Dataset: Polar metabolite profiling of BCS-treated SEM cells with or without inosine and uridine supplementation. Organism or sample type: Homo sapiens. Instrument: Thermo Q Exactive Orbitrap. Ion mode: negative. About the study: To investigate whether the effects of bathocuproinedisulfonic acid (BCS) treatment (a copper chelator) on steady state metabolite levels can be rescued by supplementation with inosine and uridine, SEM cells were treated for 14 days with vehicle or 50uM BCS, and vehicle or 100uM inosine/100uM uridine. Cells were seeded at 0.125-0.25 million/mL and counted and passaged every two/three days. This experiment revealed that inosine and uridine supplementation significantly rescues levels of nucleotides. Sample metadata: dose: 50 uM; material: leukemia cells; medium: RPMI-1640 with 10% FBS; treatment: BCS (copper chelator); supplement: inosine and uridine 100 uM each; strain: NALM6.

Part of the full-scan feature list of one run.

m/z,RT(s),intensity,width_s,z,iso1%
390.036,463,9.9e5,29,-,-
175.011,463,9.1e5,5,-,-
175.038,463,8.5e5,10,-,-
233.067,463,7.3e5,23,-,-
132.869,463,7.1e5,39,-,-
340.061,463,6.5e5,22,-,-
409.099,463,6.0e5,37,-,-
382.965,463,5.9e5,16,-,-
212.999,463,5.5e5,9,-,-
86.001,463,5.4e5,16,-,-
269.014,463,5.3e5,10,-,-
217.049,463,4.7e5,23,-,-
371.083,463,4.2e5,9,-,-
193.036,463,3.8e5,24,-,-
327.057,463,3.4e5,14,-,-
166.040,463,3.2e5,17,-,-
200.026,463,3.2e5,16,-,-
329.073,463,3.2e5,9,-,-
179.021,463,3.1e5,17,-,-
223.000,463,2.6e5,11,-,-
321.081,463,2.1e5,10,-,-
407.083,463,1.8e5,17,-,-
175.086,464,1.2e6,9,-,-
391.088,464,1.1e6,14,-,-
75.009,464,9.2e5,14,-,-
125.026,464,7.6e5,17,-,-
244.023,464,6.9e5,19,-,-
94.925,464,4.3e5,22,-,-
134.866,464,4.0e5,22,-,-
152.997,464,3.7e5,21,-,-
331.088,464,3.6e5,7,-,-
185.005,464,3.4e5,9,-,-
72.993,464,2.9e5,21,-,-
368.088,464,2.6e5,11,-,-
200.998,464,2.1e5,30,-,-
379.007,464,2.0e5,13,-,-
338.062,465,1.1e6,15,-,-
174.966,465,1.0e6,6,-,-
144.970,465,6.3e5,8,-,-
183.007,465,5.7e5,24,-,-
578.949,465,3.4e5,13,-,-
174.961,465,2.6e5,10,-,-
293.068,465,2.4e5,10,-,-
229.036,465,2.4e5,23,-,-
274.057,465,2.4e5,11,-,-
348.062,467,1.4e6,23,-,-
162.840,467,8.4e5,14,-,-
160.843,467,8.1e5,17,-,-
324.065,467,4.9e5,26,-,-
364.069,467,3.0e5,10,-,-
164.837,467,2.8e5,6,-,-
174.964,468,9.6e5,17,-,-
439.090,468,7.4e5,11,-,-
699.084,468,2.9e5,16,-,-
469.101,468,2.6e5,13,-,-
245.043,468,2.2e5,12,-,-
276.987,468,1.6e5,12,-,-
346.056,469,1.8e6,17,1,18
255.992,469,1.2e6,11,-,-
381.084,469,6.3e5,13,-,-
382.066,469,4.0e5,20,-,-
367.070,469,3.1e5,8,-,-
364.991,469,2.8e5,21,-,-
351.074,469,2.2e5,10,-,-
578.029,469,1.7e5,10,-,-
74.025,469,1.3e5,13,-,-
291.968,470,2.5e5,6,-,-
138.016,470,2.4e5,9,-,-
88.040,471,1.8e6,38,-,-
402.013,471,5.3e5,10,-,-
168.044,471,4.6e5,20,-,-
465.069,471,4.2e5,13,-,-
700.078,471,3.5e5,18,-,-
141.982,471,3.2e5,17,-,-
379.032,471,2.8e5,13,-,-
270.946,471,2.4e5,9,-,-
564.952,471,2.4e5,13,-,-
242.176,471,2.3e5,13,-,-
98.025,471,2.1e5,17,-,-
367.973,471,2.0e5,15,-,-
467.085,471,1.9e5,10,-,-
145.052,471,1.4e5,9,-,-
197.023,471,1.4e5,12,-,-
343.042,471,1.3e5,8,-,-
344.031,471,1.2e5,10,-,-
407.063,472,5.3e5,21,-,-
432.024,472,3.3e5,15,-,-
483.080,472,1.6e5,8,-,-
450.078,472,1.4e5,9,-,-
78.919,472,1.4e5,10,-,-
378.073,472,1.3e5,13,-,-
121.042,472,1.2e5,7,-,-
197.809,473,1.9e6,11,-,-
195.812,473,1.4e6,11,-,-
698.082,473,1.0e6,15,-,-
381.048,473,9.7e5,10,-,-
199.806,473,8.4e5,14,-,-
383.985,473,8.3e5,12,1,21
334.076,473,8.2e5,36,-,-
379.069,473,6.6e5,21,-,-
272.089,473,5.9e5,34,-,-
258.985,473,4.6e5,14,-,-
256.949,473,3.9e5,15,-,-
212.003,473,3.8e5,10,-,-
179.057,473,3.3e5,12,-,-
272.944,473,3.2e5,9,-,-
166.055,473,2.8e5,13,-,-
380.052,473,2.7e5,14,-,-
350.975,473,2.6e5,14,-,-
76.970,473,2.5e5,14,-,-
260.992,473,2.2e5,9,-,-
409.079,473,2.1e5,12,-,-
394.992,473,2.1e5,10,-,-
281.470,473,2.0e5,9,-,-
110.992,473,2.0e5,14,-,-
362.053,473,2.0e5,13,-,-
201.803,473,1.8e5,6,-,-
226.939,473,1.7e5,7,-,-
505.064,473,1.6e5,9,-,-
238.979,473,1.5e5,7,-,-
563.949,475,7.3e5,21,-,-
419.064,475,4.8e5,12,-,-
576.031,475,4.6e5,16,-,-
254.951,475,3.6e5,13,-,-
181.073,475,2.4e5,13,-,-
184.993,475,2.4e5,5,-,-
256.096,475,2.2e5,10,-,-
382.080,475,2.1e5,14,-,-
305.032,475,1.6e5,7,-,-
241.012,475,1.3e5,7,-,-
461.074,476,1.0e6,16,1,23
417.048,476,3.1e5,12,-,-
142.016,476,2.3e5,13,-,-
153.032,476,2.1e5,7,-,-
377.053,476,2.1e5,13,-,-
126.021,476,2.0e5,13,-,-
391.069,476,2.0e5,12,-,-
326.188,476,1.7e5,10,-,-
112.053,476,1.6e5,13,-,-
335.062,477,1.4e6,13,-,-
251.077,477,5.1e5,12,-,-
259.984,477,4.7e5,15,-,-
445.043,477,3.5e5,10,-,-
279.072,477,1.9e5,12,-,-
341.062,477,1.6e5,9,-,-
320.062,477,1.5e5,7,-,-
432.127,477,1.3e5,10,-,-
128.984,477,1.1e5,9,-,-
151.005,478,1.7e6,11,-,-
232.984,478,5.1e5,17,-,-
87.045,478,5.0e5,8,-,-
167.000,478,3.7e5,8,-,-
123.010,478,3.2e5,13,-,-
453.088,478,2.5e5,6,-,-
409.062,478,2.2e5,10,-,-
124.000,478,2.0e5,17,-,-
157.125,478,2.0e5,12,-,-
85.004,478,1.5e5,9,-,-
346.046,479,6.6e5,13,-,-
146.047,479,5.5e5,13,-,-
109.042,479,2.8e5,7,-,-
136.042,479,2.3e5,13,-,-
153.021,479,2.1e5,14,-,-
449.074,480,7.8e5,16,-,-
165.021,480,7.5e5,7,-,-
121.031,480,3.2e5,9,-,-
100.040,480,3.0e5,18,-,-
433.043,480,2.1e5,10,-,-
429.048,481,1.1e6,10,-,-
201.022,481,9.4e5,30,-,-
108.013,481,7.3e5,11,-,-
80.965,481,7.2e5,20,-,-
479.085,481,6.6e5,11,-,-
408.059,483,1.2e6,15,-,-
392.052,483,8.8e5,7,-,-
363.057,484,1.5e6,15,-,-
365.036,484,7.2e5,14,-,-
333.047,484,5.6e5,5,-,-
175.048,485,1.9e6,7,-,-
124.013,485,8.0e5,6,-,-
386.066,485,6.8e5,9,-,-
123.971,485,4.4e5,5,-,-
607.938,487,1.3e6,17,-,-
456.086,487,9.1e5,11,-,-
79.957,488,1.7e6,10,-,-
125.008,488,1.1e6,10,-,-
570.998,488,9.5e5,11,-,-
173.924,489,1.8e6,9,-,-
73.029,491,1.3e6,11,-,-
174.781,492,1.5e6,32,-,-
302.044,492,1.2e6,15,-,-
88.988,492,6.4e5,28,-,-
353.993,493,1.9e6,11,-,-
170.010,493,1.5e6,14,-,-
117.009,493,1.4e6,32,-,-
487.200,493,1.1e6,21,-,-
501.215,493,9.5e5,15,-,-
83.014,494,1.7e6,30,-,-
75.009,494,6.7e5,7,-,-
393.013,499,1.5e6,16,-,-
175.271,500,1.4e6,31,-,-
212.999,500,1.1e6,21,-,-
361.047,501,1.7e6,34,-,-
175.077,502,1.6e6,31,-,-
354.065,502,1.2e6,25,-,-
88.012,504,1.1e6,29,-,-
501.215,504,8.7e5,14,-,-
131.047,506,1.7e6,24,-,-
197.983,506,1.2e6,18,-,-
389.012,507,1.3e6,33,-,-
395.064,508,1.4e6,24,-,-
358.091,508,7.6e5,10,-,-
483.105,509,1.4e6,7,-,-
173.926,509,1.4e6,10,-,-
128.008,509,9.3e5,32,-,-
176.091,509,7.8e5,9,-,-
84.993,509,5.9e5,5,-,-
129.040,510,9.1e5,18,-,-
152.990,511,1.5e6,15,-,-
102.056,511,1.4e6,11,-,-
278.060,511,1.0e6,22,-,-
106.997,511,5.9e5,14,-,-
409.099,514,1.3e6,31,-,-
489.069,514,1.1e6,14,-,-
334.076,514,4.9e5,13,-,-
247.046,515,1.7e6,13,-,-
305.051,516,1.8e6,19,-,-
74.025,516,1.6e6,14,-,-
407.063,516,1.0e6,10,-,-
219.052,516,1.0e6,5,-,-
251.041,516,5.9e5,11,-,-
96.970,517,1.3e6,19,-,-
396.998,517,1.2e6,10,-,-
175.053,517,1.1e6,5,-,-
122.026,517,4.6e5,15,-,-
628.072,518,6.8e5,14,-,-
170.011,518,6.8e5,23,-,-
573.031,519,1.6e6,14,1,32
190.037,519,9.2e5,52,-,-
134.049,519,5.7e5,10,-,-
295.067,519,4.6e5,16,-,-
332.075,519,4.1e5,13,-,-
104.036,520,1.8e6,14,-,-
124.000,520,1.5e6,18,-,-
309.019,520,1.5e6,11,-,-
287.041,520,6.1e5,8,-,-
293.051,520,6.0e5,9,-,-
130.016,520,5.3e5,23,-,-
98.967,520,4.2e5,21,-,-
686.123,520,4.0e5,14,-,-
88.004,520,3.9e5,46,-,-
243.015,520,3.5e5,7,-,-
300.048,522,4.6e5,9,-,-
426.938,522,4.0e5,16,-,-
198.986,522,2.8e5,51,-,-
155.994,523,1.9e6,16,-,-
174.042,523,7.9e5,22,-,-
525.036,523,7.0e5,11,-,-
551.069,523,4.0e5,26,-,-
349.058,523,3.9e5,9,-,-
697.055,524,4.2e5,7,-,-
393.067,524,3.0e5,13,-,-
569.013,525,1.8e6,11,1,25
132.032,525,7.9e5,15,-,-
137.042,525,7.8e5,13,-,-
261.061,525,7.5e5,36,-,-
401.990,525,6.0e5,10,-,-
161.047,525,5.1e5,18,-,-
197.982,525,4.6e5,7,-,-
530.104,525,4.5e5,11,-,-
322.050,525,3.5e5,11,-,-
226.084,525,3.2e5,8,-,-
102.020,525,3.0e5,24,-,-
260.992,525,1.9e5,16,-,-
261.073,526,1.1e6,14,-,-
296.021,526,1.0e6,17,-,-
678.075,526,9.0e5,9,-,-
453.088,526,7.5e5,24,-,-
308.068,526,5.9e5,8,-,-
175.047,526,5.0e5,13,-,-
214.986,526,4.3e5,53,-,-
320.062,526,4.0e5,15,-,-
537.015,526,3.5e5,15,-,-
154.029,526,3.2e5,11,-,-
367.039,526,3.1e5,13,-,-
251.024,527,1.6e6,13,-,-
174.966,527,1.5e6,16,-,-
335.062,527,1.1e6,14,-,-
567.983,527,7.1e5,16,-,-
365.002,527,6.1e5,15,-,-
78.957,527,5.9e5,21,-,-
200.987,527,3.9e5,7,-,-
393.036,527,3.3e5,7,-,-
394.951,527,3.3e5,16,-,-
151.995,527,2.9e5,21,-,-
475.066,528,7.3e5,20,-,-
248.984,528,6.4e5,21,-,-
431.077,528,6.3e5,20,-,-
366.068,528,2.8e5,25,-,-
152.036,528,1.9e5,48,-,-
369.020,530,1.2e6,20,1,29
171.000,530,1.0e6,14,-,-
354.028,530,5.9e5,11,-,-
339.200,530,5.1e5,40,-,-
192.989,530,4.7e5,16,-,-
205.036,530,4.4e5,14,-,-
254.034,530,3.0e5,11,-,-
389.053,530,1.8e5,13,-,-
363.056,531,1.0e6,17,-,-
515.033,531,6.9e5,10,-,-
152.997,531,4.0e5,15,-,-
171.067,531,4.0e5,15,-,-
351.006,531,3.9e5,11,-,-
98.025,531,3.4e5,87,-,-
167.990,531,3.1e5,11,-,-
235.046,531,2.9e5,13,-,-
493.063,532,3.0e5,22,-,-
159.031,532,2.9e5,39,-,-
126.004,532,2.4e5,9,-,-
346.030,532,2.0e5,9,-,-
477.068,533,7.6e5,22,-,-
487.200,533,5.7e5,28,-,-
370.984,533,4.6e5,11,-,-
297.083,533,2.2e5,10,-,-
95.980,533,2.2e5,11,-,-
476.071,533,2.2e5,13,-,-
265.020,533,1.6e5,13,-,-
275.041,534,1.1e6,35,-,-
377.042,534,6.0e5,31,-,-
423.078,534,5.6e5,14,-,-
199.025,534,2.4e5,29,-,-
297.153,534,2.1e5,16,-,-
151.005,534,1.9e5,26,-,-
325.184,535,8.7e5,91,-,-
395.052,535,3.1e5,24,-,-
200.025,535,2.6e5,18,-,-
334.126,535,2.6e5,13,-,-
203.021,535,2.6e5,9,-,-
618.102,535,2.0e5,11,-,-
461.074,537,1.8e6,16,-,-
487.099,537,8.3e5,11,-,-
619.098,537,6.8e5,11,-,-
175.005,537,5.9e5,6,-,-
175.043,537,5.7e5,7,-,-
175.047,537,5.3e5,7,-,-
389.032,537,4.3e5,26,-,-
663.133,537,3.7e5,14,-,-
428.027,537,3.7e5,18,-,-
112.989,538,1.6e6,23,-,-
495.079,538,1.3e6,16,1,22
73.029,538,6.4e5,5,-,-
467.085,538,5.4e5,21,-,-
278.998,538,4.5e5,21,-,-
499.060,538,3.9e5,9,-,-
405.047,538,3.7e5,14,-,-
390.081,538,2.0e5,6,-,-
322.980,538,1.8e5,10,-,-
218.031,539,3.3e5,41,-,-
229.036,539,3.2e5,20,-,-
189.041,539,3.1e5,25,-,-
175.053,539,3.0e5,15,-,-
221.031,539,2.1e5,13,-,-
263.041,539,1.9e5,9,-,-
292.067,539,1.2e5,7,-,-
267.072,540,1.2e6,17,-,-
311.169,540,8.2e5,51,-,-
197.008,540,6.0e5,28,-,-
494.082,540,4.1e5,14,-,-
377.053,540,3.4e5,13,-,-
346.056,540,3.3e5,18,-,-
168.013,540,3.1e5,13,-,-
381.542,540,2.4e5,17,-,-
458.040,540,2.3e5,14,-,-
116.984,540,2.2e5,17,-,-
153.020,540,2.0e5,16,-,-
149.047,540,1.8e5,13,-,-
483.078,540,1.8e5,14,-,-
259.022,540,1.4e5,9,-,-
96.009,540,1.3e5,8,-,-
249.062,541,1.2e6,14,-,-
83.014,541,9.9e5,11,-,-
201.022,541,9.0e5,32,-,-
323.028,541,9.0e5,15,-,-
511.074,541,5.5e5,17,-,-
156.003,541,1.9e5,7,-,-
387.067,542,6.6e5,33,-,-
319.048,542,3.9e5,17,-,-
207.052,542,3.3e5,29,-,-
425.085,542,2.6e5,15,-,-
96.977,542,1.5e5,24,-,-
73.029,543,1.7e6,6,-,-
311.062,543,5.2e5,16,-,-
219.052,543,3.9e5,21,-,-
471.025,543,2.7e5,10,-,-
295.885,543,2.3e5,17,-,-
333.027,543,1.9e5,17,-,-
407.044,543,1.6e5,12,-,-
117.054,543,1.5e5,13,-,-
254.034,543,1.3e5,13,-,-
99.007,543,1.3e5,9,-,-
